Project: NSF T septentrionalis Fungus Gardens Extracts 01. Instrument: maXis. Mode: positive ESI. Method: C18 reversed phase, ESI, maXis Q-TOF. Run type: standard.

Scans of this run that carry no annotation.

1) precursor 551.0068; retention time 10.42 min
Dominant, 70-100%: 282.2702,268.1996,296.2552,442.4696,506.0030
Major, 30-70%: 423.4633,292.8408,195.1098,376.4563,549.4116,245.9410,549.3517,231.9666,299.9575

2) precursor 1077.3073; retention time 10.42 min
Dominant, 70-100%: 355.0682
Major, 30-70%: 429.0872,356.0681,430.0912,359.0300,357.0664,299.0606,431.0841,445.1204
Minor, 10-30%: 371.0980,373.0890,341.0175,446.1337,361.0245

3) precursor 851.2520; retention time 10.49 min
Dominant, 70-100%: 807.9987
Major, 30-70%: 355.0696
Minor, 10-30%: 809.0054,299.0593
Trace, 0-10%: 429.0987,356.0826,356.0652,705.4880,285.0084,359.0324,371.0994,372.1031,223.0645,373.0984

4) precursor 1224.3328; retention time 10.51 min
Dominant, 70-100%: 429.0885,357.0759,355.0726
Major, 30-70%: 445.1232,299.0602,371.0984,223.0635,356.0688,431.0923,359.0330,503.1187,373.0876,430.0861
Minor, 10-30%: 358.0697

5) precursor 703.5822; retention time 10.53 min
Dominant, 70-100%: 703.5814
Major, 30-70%: 447.3447
Minor, 10-30%: 355.0706,643.5563,205.1952,590.5135,589.5163,239.2372,270.2267,701.6119,269.2617,277.2187,196.1271,648.6091

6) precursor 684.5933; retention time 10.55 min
Dominant, 70-100%: 377.3239
Major, 30-70%: 173.1035
Minor, 10-30%: 393.3142,300.2826,379.0648,299.0607,359.0280,269.1930,378.3369,270.2731,378.3109,509.3666,625.5950,262.2527

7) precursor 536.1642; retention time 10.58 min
Dominant, 70-100%: 299.0602
Major, 30-70%: 282.2791,344.9786,355.0700
Minor, 10-30%: 281.0495,359.0247,300.0576,301.0602,342.9972,326.9684,302.0655,283.2780
Trace, 0-10%: 341.0196,415.0400

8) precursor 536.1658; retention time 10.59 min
Dominant, 70-100%: 299.0619
Major, 30-70%: 281.0509,282.2752
Minor, 10-30%: 344.9813,301.0563,300.0591,341.0151,360.0308,328.9498,239.0945,283.0399
Trace, 0-10%: 416.0416,266.0274,417.0345

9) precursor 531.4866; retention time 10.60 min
Dominant, 70-100%: 531.4903
Minor, 10-30%: 395.4084,357.1523,517.3798,346.3278,384.2221,513.3229
Trace, 0-10%: 443.2444,521.1877,501.4281,345.1815

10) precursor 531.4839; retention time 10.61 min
Dominant, 70-100%: 531.4844
Minor, 10-30%: 287.0168,202.1724,281.0542
Trace, 0-10%: 500.5137,299.0580,348.8483,528.4036,529.5613,445.2810,515.0027,320.1508,528.3219,482.3611

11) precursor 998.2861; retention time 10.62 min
Dominant, 70-100%: 355.0706,429.0886
Major, 30-70%: 356.0730,371.0989,285.0102,359.0262,341.0187,357.0710,299.0587
Minor, 10-30%: 281.0518,445.1226,430.0853,431.0880,223.0623

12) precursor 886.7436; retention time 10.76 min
Dominant, 70-100%: 607.2542
Major, 30-70%: 573.4724,595.4797
Minor, 10-30%: 717.6043,355.3196,606.2410,577.5012,705.5004,672.9465,178.0819,854.7245,313.2784,574.4976,576.5068

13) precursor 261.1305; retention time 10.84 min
Dominant, 70-100%: 261.1297
Minor, 10-30%: 206.1129,203.0652
Trace, 0-10%: 185.0431,247.0998,183.0900

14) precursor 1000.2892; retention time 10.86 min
Dominant, 70-100%: 355.0723
Major, 30-70%: 429.0845,371.1007,431.0857,357.0646
Minor, 10-30%: 356.0748,359.0266,299.0602,373.0900,430.0826,415.0324,445.1195,372.1227,534.9822

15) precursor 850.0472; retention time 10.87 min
Dominant, 70-100%: 807.9965
Minor, 10-30%: 809.0150,831.6349,299.0561,705.4955,706.5159
Trace, 0-10%: 791.4966,707.5054,795.6537,572.4615,285.0027,237.0874,578.5250,308.2846

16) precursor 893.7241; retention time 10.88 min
Dominant, 70-100%: 891.7038
Major, 30-70%: 893.7155,317.2098,889.6801,599.5089
Minor, 10-30%: 261.2260,832.6413,279.1579,199.1497,205.2013,888.5288,409.3909,595.4781,716.5877

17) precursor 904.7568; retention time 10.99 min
Dominant, 70-100%: 591.2609
Major, 30-70%: 623.2727
Minor, 10-30%: 563.2618,597.4996,589.4964,575.5099,901.6092,405.3167,593.2764,745.6169,901.5750,592.2679,646.9741,869.5593

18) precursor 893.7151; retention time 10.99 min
Dominant, 70-100%: 891.7054
Major, 30-70%: 539.2446
Minor, 10-30%: 595.4712,540.2435,889.6866,837.6354,317.1988,611.4615,191.1373,217.1948,229.1517,250.2615,712.5591,891.7787

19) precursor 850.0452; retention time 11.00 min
Dominant, 70-100%: 808.0026
Minor, 10-30%: 808.9969
Trace, 0-10%: 705.4918,707.5016,706.5050,400.9123,335.2093,724.6133,429.1066,636.4972,387.1803,449.3111,573.4833,847.6642

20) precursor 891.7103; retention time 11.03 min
Dominant, 70-100%: 576.5096,889.6906
Major, 30-70%: 888.7072,725.5748,705.5010,241.1957,599.5034,727.5831,736.6149,622.4493,574.4863,729.6235,615.5161,539.2519

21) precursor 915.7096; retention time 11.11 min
Dominant, 70-100%: 639.2746
Major, 30-70%: 915.7057,640.2808
Minor, 10-30%: 599.5076,637.4709,913.7350,614.4805,565.2405,580.2635,579.2543,638.2665,597.4913,607.2656,636.4840

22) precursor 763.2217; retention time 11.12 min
Dominant, 70-100%: 299.0616,300.0609
Major, 30-70%: 301.0611,359.0277,361.0267,417.0352,281.0518,355.0715,239.0973,360.0292,341.0192,357.0679,416.0399
Minor, 10-30%: 415.0399

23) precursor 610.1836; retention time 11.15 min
Dominant, 70-100%: 355.0709
Major, 30-70%: 299.0608,285.0106,239.0972,356.0720
Minor, 10-30%: 357.0703,418.9915,281.0503,286.0067,266.9963,303.0182,221.0847,400.9827,420.9872

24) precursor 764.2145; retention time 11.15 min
Dominant, 70-100%: 361.0255,301.0574,299.0609
Major, 30-70%: 300.0607,359.0286,417.0345,360.0298,357.0687,343.0172,415.0403,283.0475,282.0500,355.0697,281.0493

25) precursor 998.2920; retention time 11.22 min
Dominant, 70-100%: 355.0671
Major, 30-70%: 429.0859,359.0282,357.0700
Minor, 10-30%: 356.0714,372.0965,371.1042,299.0554,367.1000,285.0066,373.1019,430.0975,445.1151,476.0188

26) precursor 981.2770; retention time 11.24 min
Dominant, 70-100%: 355.0689,299.0586
Major, 30-70%: 359.0275,281.0478,429.0833,417.0354,341.0257,356.0670
Minor, 10-30%: 239.0898,917.7382,373.0810,361.0263,400.9869,295.1023

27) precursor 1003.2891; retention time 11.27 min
Dominant, 70-100%: 356.0692,355.0690,371.0977
Major, 30-70%: 357.0663,359.0251,430.0955,299.0572,429.0911,358.0688
Minor, 10-30%: 372.0946,415.0373,360.0270,223.0604,341.0129

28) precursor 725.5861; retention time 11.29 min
Dominant, 70-100%: 725.5858
Major, 30-70%: 317.2065
Minor, 10-30%: 318.2166,722.6401,723.6383
Trace, 0-10%: 235.1725,379.3330,397.2518,582.4071,551.4877,419.2377,698.9325,670.6948,723.5649

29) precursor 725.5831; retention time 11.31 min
Dominant, 70-100%: 725.5757
Major, 30-70%: 317.2065
Minor, 10-30%: 397.3838,685.4420
Trace, 0-10%: 318.2024,203.1524,496.4525,698.6065,551.3215,306.2060,552.3767,319.2237,467.3782,657.0319

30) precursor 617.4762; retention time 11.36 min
Dominant, 70-100%: 559.5159
Minor, 10-30%: 560.5257
Trace, 0-10%: 279.2803,202.1085,615.5811,323.0914,567.5868,519.2953,517.1912,614.5376,204.8070,321.3630,615.3656,557.4180

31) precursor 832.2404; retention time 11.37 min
Dominant, 70-100%: 355.0695
Major, 30-70%: 299.0627
Minor, 10-30%: 356.0728,359.0255,239.0976,415.0361,357.0658,281.0486,300.0608,221.0877,360.0279,429.0891,227.0130,342.0178

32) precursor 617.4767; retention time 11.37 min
Dominant, 70-100%: 559.5112
Major, 30-70%: 560.5126
Minor, 10-30%: 560.5640,225.0485,583.4951,561.5268,347.0258,560.4709
Trace, 0-10%: 282.2832,615.4531,209.0123,524.0529,615.6519,532.4363

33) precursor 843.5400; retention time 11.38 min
Dominant, 70-100%: 565.2393
Major, 30-70%: 503.2462
Minor, 10-30%: 843.5511,566.2454,652.9554,504.2552,359.3201,783.5609,840.9234,238.1239,536.2163,538.9948,565.3875,462.2697

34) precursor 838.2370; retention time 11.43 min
Dominant, 70-100%: 355.0677
Major, 30-70%: 356.0694,358.0695,239.0915,357.0729,417.0307,299.0667,431.0895
Minor, 10-30%: 359.0296,241.0985,360.0280,225.0405,302.0557,343.0219

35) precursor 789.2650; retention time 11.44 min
Dominant, 70-100%: 237.0785
Minor, 10-30%: 184.0731,238.0788,217.1255,225.0416,740.5869,177.1632,786.5948,267.1809,225.0671,468.9694
Trace, 0-10%: 671.5799,371.1065,441.2267

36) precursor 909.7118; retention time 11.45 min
Dominant, 70-100%: 781.6036
Major, 30-70%: 837.6710,355.0710,356.0782,299.0609,909.7054,341.0184,431.0810,430.0901,429.0839,782.5945,225.0451,838.6674
Minor, 10-30%: 221.0893

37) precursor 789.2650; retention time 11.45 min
Dominant, 70-100%: 237.0782
Minor, 10-30%: 238.0795,239.0759
Trace, 0-10%: 548.4702,718.6544,439.2295,355.0719,724.6289,731.6456,729.6027,532.4257,787.5289,544.5626,629.4421

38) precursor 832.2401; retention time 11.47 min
Dominant, 70-100%: 355.0695
Major, 30-70%: 299.0615,239.0957
Minor, 10-30%: 356.0698,359.0285,415.0358,281.0511,357.0682,221.0847,429.0874,225.0426,416.0363,300.0612,285.0084

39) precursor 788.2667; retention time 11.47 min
Dominant, 70-100%: 237.0784
Minor, 10-30%: 238.0793,239.0736
Trace, 0-10%: 311.0963,223.0656,359.0370,299.0570,312.1005,184.0803,260.2428,579.5432,730.6704,729.6417,698.5503

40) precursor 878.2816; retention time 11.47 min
Dominant, 70-100%: 237.0792
Minor, 10-30%: 238.0795,239.0777
Trace, 0-10%: 311.0976,225.0425,240.2293,300.0799,313.0998,589.5142,628.5618,817.6723,593.4804,226.0369,314.0983

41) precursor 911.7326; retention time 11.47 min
Dominant, 70-100%: 911.7273
Major, 30-70%: 301.0600,355.0668,909.7102
Minor, 10-30%: 781.5919,599.5036,361.0224,779.6160,360.0231,782.6007,239.0917,812.6160,839.6730,221.0865

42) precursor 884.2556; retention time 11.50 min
Dominant, 70-100%: 237.0793
Major, 30-70%: 238.0798,239.0780
Minor, 10-30%: 311.0972,241.0734
Trace, 0-10%: 240.0754,882.6837,355.0623,882.7176,224.0628,312.1008,313.0885,226.0448,301.0548

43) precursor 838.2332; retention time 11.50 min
Dominant, 70-100%: 355.0666,357.0640
Major, 30-70%: 299.0610,281.0515,300.0609,358.0645,356.0715,283.0475
Minor, 10-30%: 285.0070,360.0292,341.0174,240.0947,361.0273,431.0795

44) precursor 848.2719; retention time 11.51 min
Dominant, 70-100%: 355.0701
Major, 30-70%: 299.0607,371.0987
Minor, 10-30%: 285.0060,356.0745,429.0895,237.0803,807.9984,359.0291,357.0674,301.0567,281.0499,225.0394,223.0646

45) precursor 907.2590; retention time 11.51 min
Dominant, 70-100%: 359.0288,355.0674
Major, 30-70%: 429.0880,360.0230,781.5944,837.6555,226.0457,357.0640,299.0594,239.0901,430.0920,341.0192
Minor, 10-30%: 591.4822,782.5934

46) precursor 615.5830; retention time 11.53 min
Dominant, 70-100%: 615.5826
Minor, 10-30%: 611.8687,178.1210,589.3933,364.0751,391.1375,270.0568,372.0977,386.2420,573.3747
Trace, 0-10%: 559.4869,515.5096,577.5440,496.9723

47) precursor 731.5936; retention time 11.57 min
Dominant, 70-100%: 335.2184
Major, 30-70%: 729.5889
Minor, 10-30%: 728.5110,728.6052,617.5095,670.5757,335.2667,686.4251,545.3643,493.0292,552.9607,729.6765,615.5768,471.0051

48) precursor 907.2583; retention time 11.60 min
Dominant, 70-100%: 355.0717,239.0930
Major, 30-70%: 429.0884,225.0417,359.0264,431.0878,341.0207,357.0612,430.0879
Minor, 10-30%: 300.0621,221.0825,222.0850,299.0645,342.0203

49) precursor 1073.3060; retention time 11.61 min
Dominant, 70-100%: 355.0680
Major, 30-70%: 371.1014,299.0613,359.0311,429.0879
Minor, 10-30%: 356.0709,357.0663,430.0863,445.1227,239.0931,372.1044,281.0500,373.1001,431.0872

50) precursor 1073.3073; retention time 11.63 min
Dominant, 70-100%: 355.0702
Major, 30-70%: 371.1000,429.0872,359.0289
Minor, 10-30%: 299.0609,356.0697,357.0659,430.0880,372.1038,300.0606,445.1187,285.0103,373.0919,281.0496

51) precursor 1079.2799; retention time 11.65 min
Dominant, 70-100%: 355.0715,357.0677
Major, 30-70%: 356.0714,1019.2567,430.0839,1077.2657,1079.2695,360.0297,1018.2651,372.1002,359.0305,374.0959,359.0630,371.1043

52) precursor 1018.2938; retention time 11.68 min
Dominant, 70-100%: 355.0692,356.0705
Major, 30-70%: 357.0674,237.0790,299.0617,359.0273,431.0858
Minor, 10-30%: 430.0889,429.0863,238.0794,373.0958,360.0279,371.1010,361.0232

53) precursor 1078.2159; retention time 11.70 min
Dominant, 70-100%: 1019.2639,1018.2650,1017.2839
Major, 30-70%: 355.0695,1020.2713
Minor, 10-30%: 356.0732,372.0993,357.0643,359.0239,1022.2488,1021.2606,341.0151,299.0605,373.0846

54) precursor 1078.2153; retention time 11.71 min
Dominant, 70-100%: 1018.2592,1017.2626
Major, 30-70%: 1019.2706,355.0722,357.0685
Minor, 10-30%: 1021.2575,299.0615,359.0616,1020.2823,431.0729,1022.2785,430.0827,341.0295,356.0709

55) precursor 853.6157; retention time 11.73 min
Dominant, 70-100%: 853.6152
Major, 30-70%: 808.0045
Minor, 10-30%: 727.5934,243.1825,719.5854,357.0712,351.2452,622.0004,734.6456,612.5862,685.4866,793.1210,713.5966,851.9594

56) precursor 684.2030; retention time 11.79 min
Dominant, 70-100%: 359.0273
Major, 30-70%: 429.0888,355.0739
Minor, 10-30%: 239.0950,341.0212,356.0757,361.0250,225.0431,240.1004,342.0177,221.0835,608.3922,299.0567,313.0180

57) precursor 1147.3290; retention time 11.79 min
Dominant, 70-100%: 355.0696,371.0995
Major, 30-70%: 429.0888,356.0740,359.0255,299.0621
Minor, 10-30%: 357.0680,372.1019,430.0868,431.0871,373.0935,445.1167,281.0512,446.1148

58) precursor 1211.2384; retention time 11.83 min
Dominant, 70-100%: 1153.2762,1151.2780,1152.2852
Major, 30-70%: 1154.2842,1155.2865
Minor, 10-30%: 1156.2704,1211.2250,834.0430,651.4092
Trace, 0-10%: 222.0781,474.9736,774.0919,1122.6964,1148.8862

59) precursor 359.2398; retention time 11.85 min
Dominant, 70-100%: 359.2423
Trace, 0-10%: 269.1868,198.0970,214.0382

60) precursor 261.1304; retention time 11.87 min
Dominant, 70-100%: 261.1305
Minor, 10-30%: 185.1141,259.1252,259.2412
Trace, 0-10%: 184.1043,203.1072

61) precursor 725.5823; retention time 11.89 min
Dominant, 70-100%: 725.5808,317.2070
Minor, 10-30%: 318.2105,551.3514,319.2234,686.4199,609.4024,661.4344,311.0360,606.5049,247.2480,626.5091,274.1848,303.2232

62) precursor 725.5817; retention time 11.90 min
Dominant, 70-100%: 725.5845
Major, 30-70%: 317.2054
Minor, 10-30%: 625.5182,723.6843,318.2125,607.5749,227.1605
Trace, 0-10%: 573.8928,723.5420,230.1972,467.3452,685.4474,568.8717,319.2156

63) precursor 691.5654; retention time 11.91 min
Dominant, 70-100%: 435.3212
Major, 30-70%: 436.3268
Minor, 10-30%: 689.4404,575.4927,675.1678,576.5185,462.1119,241.1982,184.1188,286.2258,575.4572,282.2509,421.3344
Trace, 0-10%: 245.2234

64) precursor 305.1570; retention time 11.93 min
Dominant, 70-100%: 305.1594
Minor, 10-30%: 222.8748,230.8851
Trace, 0-10%: 187.8710,239.7846

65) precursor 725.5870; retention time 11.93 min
Dominant, 70-100%: 725.5835
Major, 30-70%: 317.2069
Trace, 0-10%: 723.6282,558.5267,335.1272,649.4222,316.1972,723.4177,593.4496,233.1489,604.5414,723.5750,723.4714,685.4325

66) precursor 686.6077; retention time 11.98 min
Dominant, 70-100%: 379.3485
Major, 30-70%: 257.1864,380.3360,319.1444,355.0722,583.3911,233.9023,359.0273,626.9913,402.9547,667.4351,380.0102,285.2692,241.1957

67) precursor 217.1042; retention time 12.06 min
Dominant, 70-100%: 217.1040
Minor, 10-30%: 205.1038
Trace, 0-10%: 174.1072

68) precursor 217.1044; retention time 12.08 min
Dominant, 70-100%: 217.1031
Minor, 10-30%: 174.0921,200.1442
Trace, 0-10%: 183.0780

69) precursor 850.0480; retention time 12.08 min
Dominant, 70-100%: 807.9980
Major, 30-70%: 809.0026
Minor, 10-30%: 809.0378,792.5071,789.4984,793.5014,795.5114
Trace, 0-10%: 561.5021,349.1816,791.5284,796.5166,575.4965,579.2673,400.7169

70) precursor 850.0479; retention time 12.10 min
Dominant, 70-100%: 808.0033
Major, 30-70%: 808.9990
Minor, 10-30%: 795.5257,791.4878
Trace, 0-10%: 753.4384,792.4933,579.5294,210.0206,490.1758,251.1378,719.4266,846.9935,312.9465,733.6353

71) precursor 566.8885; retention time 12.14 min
Dominant, 70-100%: 226.9507
Minor, 10-30%: 490.2723,563.5232,564.5403,279.8707
Trace, 0-10%: 318.2277,274.8957,179.0556,238.9035,396.8219,361.0890,529.3120,564.3261,358.8343

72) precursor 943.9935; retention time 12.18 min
Dominant, 70-100%: 682.6348
Major, 30-70%: 683.6391,943.9977
Minor, 10-30%: 664.6285,684.6442,665.6163
Trace, 0-10%: 680.6575,681.6249,300.2926,211.9819,688.6254,666.6244,577.5118,282.2778

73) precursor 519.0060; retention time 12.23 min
Dominant, 70-100%: 451.4893,386.4750,395.4848
Major, 30-70%: 433.4881,424.4699,442.4775,433.9418,511.7390,312.9611,451.9865,432.4861
Minor, 10-30%: 344.8915,378.7876,448.7951

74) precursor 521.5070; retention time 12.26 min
Dominant, 70-100%: 424.4750,395.4807
Major, 30-70%: 451.4879,433.4814,442.4928
Minor, 10-30%: 312.9724,433.5237,453.9417,379.4640,514.1727,288.8486,284.9164,372.0820,507.4931

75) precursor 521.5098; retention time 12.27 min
Dominant, 70-100%: 395.4794,386.4761
Major, 30-70%: 424.4765,433.4740,442.4814,451.4920
Minor, 10-30%: 232.9240,433.9441,214.9168,410.4060,480.4907,283.9612,368.9675,480.2649

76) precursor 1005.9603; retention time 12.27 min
Dominant, 70-100%: 943.9902,1005.9666
Major, 30-70%: 944.9934
Minor, 10-30%: 922.0004,806.9131,768.0599,250.9408,717.4291
Trace, 0-10%: 926.0843,751.9664,698.7506,863.9701,421.7800,466.8446

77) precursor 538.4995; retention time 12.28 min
Dominant, 70-100%: 451.4943
Major, 30-70%: 424.4655,368.9725,480.4829,419.7571,395.4841,293.0030
Minor, 10-30%: 383.4360,453.9543,448.2573,385.9777,498.4760,355.8124,232.9324

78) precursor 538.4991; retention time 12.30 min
Dominant, 70-100%: 451.4902,334.7620,375.4590
Major, 30-70%: 328.9711,359.3430,166.9411,447.7620,214.9177,482.7177,374.8333,429.1229,186.9230,442.4904,451.2242

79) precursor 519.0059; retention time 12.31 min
Dominant, 70-100%: 395.4872
Major, 30-70%: 451.4915,442.4940,498.4921
Minor, 10-30%: 480.4799,480.5345,489.4838,433.4800,312.9657,454.9402,460.4929,424.4712,434.7919,424.9854

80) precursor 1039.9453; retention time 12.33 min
Dominant, 70-100%: 1039.9462
Major, 30-70%: 1021.9525,995.9429
Minor, 10-30%: 977.9588,922.0209,1022.9387,501.7896,767.5291,978.9567,376.9005
Trace, 0-10%: 505.4702,247.8707,808.7060,450.9016

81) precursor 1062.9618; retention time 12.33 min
Dominant, 70-100%: 1021.9359
Major, 30-70%: 1039.9401,995.9479,1022.9534,977.9426,1005.9739
Minor, 10-30%: 1057.9569,702.9828,1040.9565,1023.9037,775.6196,945.9872,1006.9957,881.9686

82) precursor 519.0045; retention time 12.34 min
Dominant, 70-100%: 424.4768,395.4824
Major, 30-70%: 433.4806,442.4870,386.4757,451.4840,451.5178
Minor, 10-30%: 480.4404,294.9232,374.8844,328.7922,404.9877,516.5074,368.9704

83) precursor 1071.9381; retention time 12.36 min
Dominant, 70-100%: 1029.9127,1047.9316
Major, 30-70%: 1011.9060
Minor, 10-30%: 1030.9156,1013.9177,1012.9096,1031.8945,922.0092,1009.8947,1049.9294,932.5829,1005.9696,1014.0180,1068.9586

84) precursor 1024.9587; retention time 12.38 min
Dominant, 70-100%: 1001.9337
Major, 30-70%: 1003.9326,983.9459
Minor, 10-30%: 1005.9713,1002.9425,922.0289,923.0145,1011.9501,1004.9367,808.4875,933.9495,1006.9578,1024.9634,952.4399

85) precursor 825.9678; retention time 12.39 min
Dominant, 70-100%: 825.9681
Trace, 0-10%: 823.0164,822.0038,481.1735,675.5351,654.3333,537.6323,610.6572,676.5481,547.7359,823.9883,693.9401,690.9802,533.6531

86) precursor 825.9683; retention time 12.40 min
Dominant, 70-100%: 825.9627
Minor, 10-30%: 822.0160,700.4904,598.6027,351.2641,639.8544,471.1734,767.8290,532.7144
Trace, 0-10%: 654.7024,648.1991,424.3608,230.8904,399.7974

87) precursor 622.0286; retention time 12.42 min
Dominant, 70-100%: 622.0222
Minor, 10-30%: 540.0018,477.9799,460.2944,447.7924,397.9011,372.3535,436.4411,270.9937,275.9679,594.6628,485.2208,490.7914,608.9464

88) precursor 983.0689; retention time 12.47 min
Dominant, 70-100%: 922.0137
Minor, 10-30%: 923.0216,943.9799
Trace, 0-10%: 403.3456,443.8684,476.8983,595.7733,901.9963,545.7358,922.4161,572.0648,922.1136,922.1970,823.7241

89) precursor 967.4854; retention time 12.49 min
Dominant, 70-100%: 922.0139
Minor, 10-30%: 922.9978,790.0014,278.9114,564.9143,953.9227,744.7407,414.9765,805.2468,400.8235
Trace, 0-10%: 798.8431,726.6762,677.9686,489.9848

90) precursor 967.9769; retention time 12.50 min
Dominant, 70-100%: 922.0115
Major, 30-70%: 923.0143
Minor, 10-30%: 789.9840,696.6025,875.0927,801.6097,865.0262,902.0038,781.8417,433.3738,916.9230,867.0790
Trace, 0-10%: 928.0681,924.0201

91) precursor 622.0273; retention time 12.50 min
Dominant, 70-100%: 622.0291
Minor, 10-30%: 429.4202,386.9016,540.0027,431.7732,319.3636
Trace, 0-10%: 569.8505,556.6360,280.8988,247.9406,507.5627,423.3673,526.9600,284.8654
